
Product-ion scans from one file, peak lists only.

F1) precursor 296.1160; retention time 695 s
• 70.0401  1.000
• 99.0805  0.043
